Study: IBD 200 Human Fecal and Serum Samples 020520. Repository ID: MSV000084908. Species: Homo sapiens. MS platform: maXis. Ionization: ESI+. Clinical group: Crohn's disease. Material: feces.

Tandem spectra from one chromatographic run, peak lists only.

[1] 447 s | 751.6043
135.1166 53
339.2678 240
340.2742 101
357.2788 999
358.2817 207
359.2864 76
375.2884 283

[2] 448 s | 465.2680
90.9776 54
123.0413 47
155.0096 50
223.0933 48
294.3107 122
312.3277 48
419.2522 999
420.2575 281
421.2669 49

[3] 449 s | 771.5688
123.0399 76
137.0547 43
158.0620 43
271.1167 43
325.1974 45
397.2695 999
398.2747 307
399.2763 122

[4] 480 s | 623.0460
290.9221 58
331.9548 92
333.9470 56
351.9578 46
352.9450 47
353.9637 51
393.9682 220
413.9811 120
415.9726 180
455.9865 206
475.9936 239
477.9893 440
478.9791 93
540.0075 999
541.0124 72
558.0195 366
602.0228 48

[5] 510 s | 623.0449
125.9903 43
331.9536 72
333.9461 49
351.9615 55
393.9698 176
395.9654 41
413.9761 132
415.9734 121
455.9862 229
475.9922 169
477.9887 385
540.0053 999
541.0101 127
558.0164 344

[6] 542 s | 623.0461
287.9485 98
309.9519 49
329.9551 49
331.9536 77
351.9644 47
393.9722 140
413.9731 124
415.9713 183
455.9861 264
457.9807 64
475.9931 265
477.9877 343
540.0080 999
541.0065 117
558.0189 449
559.0187 55

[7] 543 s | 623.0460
125.9894 59
267.9437 44
289.9456 64
331.9514 106
351.9571 49
393.9701 212
413.9781 81
415.9700 151
455.9836 174
457.9777 49
475.9924 179
477.9905 394
540.0065 999
541.0110 68
558.0177 336

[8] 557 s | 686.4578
90.9779 168
123.0405 396
195.0978 225
197.0753 208
253.1019 384
297.2421 182
315.2509 259
343.1331 165
383.1673 256
385.1803 327
683.3586 333
686.4551 999

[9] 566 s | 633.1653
184.8868 408
211.0920 509
226.9520 727
253.0993 469
271.1161 421
277.1396 611
294.8637 693
297.2139 387
598.4019 449
598.9111 462
631.4815 999

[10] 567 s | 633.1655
123.0402 510
137.0567 806
171.8022 253
184.8890 317
193.0825 257
197.0820 309
223.0656 266
226.9465 999
231.1033 274
235.1276 450
237.1067 253
242.8467 266
285.1306 257
355.0650 484
357.0691 304
365.1879 249
629.4807 407
629.5746 382
630.4825 450
631.4532 364
631.4922 364

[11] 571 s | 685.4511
121.0645 602
123.0816 735
158.9637 512
164.0802 495
193.0838 602
197.0763 504
206.8901 479
226.9488 999
239.1228 693
251.0911 487
295.1507 495
311.1405 487
327.1424 495
329.2447 479
351.2085 479
381.1935 594

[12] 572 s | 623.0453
200.9502 44
331.9531 113
351.9607 74
393.9704 120
413.9809 86
415.9680 84
455.9880 133
475.9945 100
477.9880 348
540.0050 999
541.0093 88
558.0167 217
559.0257 43
